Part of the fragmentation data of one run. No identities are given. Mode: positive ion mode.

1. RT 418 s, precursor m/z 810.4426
strong (>30%): 184.073
medium (5-30%): 125.000 184.961 808.005
weak (<5%): 86.098 184.851 185.070 185.167 524.371 808.580

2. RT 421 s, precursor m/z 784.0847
strong (>30%): 184.073
medium (5-30%): 771.620
weak (<5%): 185.076 630.541 782.077

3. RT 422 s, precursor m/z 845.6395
strong (>30%): 787.603 845.646
medium (5-30%): 184.073 784.584 786.599
weak (<5%): 783.613

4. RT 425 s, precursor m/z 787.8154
strong (>30%): 184.073 185.076
medium (5-30%): 125.000 785.080
weak (<5%): 86.098 184.961 525.372

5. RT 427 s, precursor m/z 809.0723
strong (>30%): 184.074 797.633
medium (5-30%): 603.534 625.517 626.520 749.508 750.510 786.605 787.603
weak (<5%): 146.981 185.076 604.539 788.605

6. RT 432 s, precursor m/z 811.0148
strong (>30%): 184.073
medium (5-30%): 752.555
weak (<5%): 124.999 185.076 389.303 808.582

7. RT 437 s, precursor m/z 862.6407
strong (>30%): 184.074 862.629
medium (5-30%): 785.651
weak (<5%): 125.000 602.516 726.511 762.596 767.638

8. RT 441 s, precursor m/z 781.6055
strong (>30%): 770.604 781.613
medium (5-30%): 184.073 722.545
weak (<5%): 598.555 629.551 640.572

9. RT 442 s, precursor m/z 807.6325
strong (>30%): 800.615 807.633
medium (5-30%): 184.073 624.565 748.559
weak (<5%): 579.533 720.554 788.613

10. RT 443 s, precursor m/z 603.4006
strong (>30%): 329.212 515.414
medium (5-30%): 143.016 347.221 532.438
weak (<5%): 161.027 532.305 585.855

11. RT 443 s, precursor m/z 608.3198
strong (>30%): 573.486 608.324
medium (5-30%): 313.272 591.496
weak (<5%): 215.143 224.055 243.210 261.220 271.204 272.208 273.213 279.114 280.116 281.119 282.121 311.256 329.209 335.177 335.258 336.180 337.184 337.275 338.183 496.198 515.411 551.261 552.258

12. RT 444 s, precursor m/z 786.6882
strong (>30%): 184.073
medium (5-30%): 185.076 768.643 772.620 784.129
weak (<5%): 124.999

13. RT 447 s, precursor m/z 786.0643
strong (>30%): 184.073
medium (5-30%): 185.075
weak (<5%): 124.999 767.639

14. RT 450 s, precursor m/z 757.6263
strong (>30%): 605.549 746.578
medium (5-30%): 184.073 577.574 616.571 739.624
weak (<5%): 236.236 237.240 559.568

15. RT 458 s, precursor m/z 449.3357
strong (>30%): 59.063 149.024 279.160 391.285 449.336
medium (5-30%): 121.030 167.034 184.077 198.968 261.148 391.309 419.310
weak (<5%): 191.078 209.082 216.980

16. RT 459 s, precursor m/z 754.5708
strong (>30%): 551.327 607.392 663.455 754.568
medium (5-30%): 339.288 363.290 392.293 439.204 495.266 613.556 649.519 667.531 684.554 685.428
weak (<5%): 121.102 227.164 307.298 311.252 339.308 369.351 370.359 383.137 442.212 486.295 498.278 554.322 571.515 611.402 613.591 665.598 667.456 667.473 680.479 684.490 684.582 719.564

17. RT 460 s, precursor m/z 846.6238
strong (>30%): 788.613 846.636
medium (5-30%): 184.073 787.558 829.679
weak (<5%): 641.585 649.630 663.566 667.640 824.644 829.561

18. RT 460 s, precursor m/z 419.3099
strong (>30%): 118.923 149.023 184.072 216.978 262.248 419.313
medium (5-30%): 57.075 71.091 190.985 198.967

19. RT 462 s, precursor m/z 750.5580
strong (>30%): 750.558
medium (5-30%): 88.114 721.502 746.603
weak (<5%): 184.074 185.077 605.551 663.441 748.148

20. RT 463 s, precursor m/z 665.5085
strong (>30%): 575.504 665.507
medium (5-30%): 496.271 497.272 552.332 553.331 609.396
weak (<5%): 310.282 311.296 313.274 337.270 440.219 441.209 593.481 593.523 608.388 647.605 663.347

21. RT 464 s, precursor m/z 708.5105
strong (>30%): 663.452 665.510 685.433 708.508
medium (5-30%): 495.265 497.269 551.328 553.335 575.498 607.390 665.455 665.596 667.227 685.184
weak (<5%): 369.350 439.203 496.277 575.541 609.390 609.412 665.626

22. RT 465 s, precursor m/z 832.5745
strong (>30%): 825.658
medium (5-30%): 184.073 774.631 821.650 832.581
weak (<5%): 612.606 630.620 649.514 766.540 773.507

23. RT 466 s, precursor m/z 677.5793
strong (>30%): 575.503 601.516 619.526
medium (5-30%): 59.062 337.272 339.294 527.487 599.612 617.183 677.580
weak (<5%): 509.468 545.485 579.533 610.532

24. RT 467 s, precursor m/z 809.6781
strong (>30%): 626.582 750.575
medium (5-30%): 184.074 787.664
weak (<5%): 807.062

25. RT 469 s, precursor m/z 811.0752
strong (>30%): 184.073 790.673
medium (5-30%): 185.076 627.585 751.576 752.581 787.665
weak (<5%): 186.078 626.584 628.589 750.581

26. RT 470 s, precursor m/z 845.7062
strong (>30%): 787.667 835.663
medium (5-30%): 184.072 652.598 776.590 845.716
weak (<5%): 787.599

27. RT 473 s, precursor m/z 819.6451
strong (>30%): 774.634
medium (5-30%): 184.072 604.597 630.617 636.625 760.615 761.583
weak (<5%): 586.591 612.602

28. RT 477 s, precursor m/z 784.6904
strong (>30%): 604.600 766.652
medium (5-30%): 184.073 264.268 586.589 622.610
weak (<5%): 282.279 588.607

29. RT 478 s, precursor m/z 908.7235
strong (>30%): 850.666 900.680
medium (5-30%): 184.073 908.716
weak (<5%): 813.679

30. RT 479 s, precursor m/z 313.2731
strong (>30%): 91.054 149.025 313.271
medium (5-30%): 71.092
weak (<5%): 57.077 151.018 205.086

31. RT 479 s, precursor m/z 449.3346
strong (>30%): 59.062 313.273 449.338
medium (5-30%): 149.021 257.262

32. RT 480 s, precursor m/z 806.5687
strong (>30%): 756.583 806.577
medium (5-30%): 184.073 337.274 361.273 420.322 446.339 551.501 615.567 627.534
weak (<5%): 185.074 306.281 313.278 335.324 339.291 387.289 460.282 586.543 623.503 627.560 645.540 645.568 662.568 665.588 697.464 738.576 747.482 747.504 748.617 756.500 788.665

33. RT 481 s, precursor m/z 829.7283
strong (>30%): 184.074 827.697
medium (5-30%): 185.077
weak (<5%): 809.679 823.664

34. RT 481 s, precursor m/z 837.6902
strong (>30%): 652.598 776.592 835.665
medium (5-30%): 654.604 778.603
weak (<5%): 653.606 777.592

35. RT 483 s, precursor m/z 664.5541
strong (>30%): 313.273 577.518
medium (5-30%): 339.290
weak (<5%): 239.237 265.253 529.460 629.539 647.553

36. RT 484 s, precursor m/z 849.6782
strong (>30%): 849.676
medium (5-30%): 184.073 666.614 790.603 842.663
weak (<5%): 784.588 791.627 794.597

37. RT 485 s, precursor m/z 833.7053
strong (>30%): 833.703
medium (5-30%): 184.072 803.687 808.579 808.691
weak (<5%): 625.518 625.624 650.524 650.582 667.597 749.504 749.621 774.508 774.571 831.066

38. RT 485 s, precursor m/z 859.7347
strong (>30%): 801.681 833.685
medium (5-30%): 184.073 859.730
weak (<5%): 833.589

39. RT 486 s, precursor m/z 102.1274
strong (>30%): 60.048 102.129
medium (5-30%): 60.084
weak (<5%): 58.067

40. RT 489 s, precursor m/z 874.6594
strong (>30%): 764.589 823.662 874.664
medium (5-30%): 184.073 640.598 815.590
weak (<5%): 691.596 816.642

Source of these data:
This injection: run type: pooled QC
Data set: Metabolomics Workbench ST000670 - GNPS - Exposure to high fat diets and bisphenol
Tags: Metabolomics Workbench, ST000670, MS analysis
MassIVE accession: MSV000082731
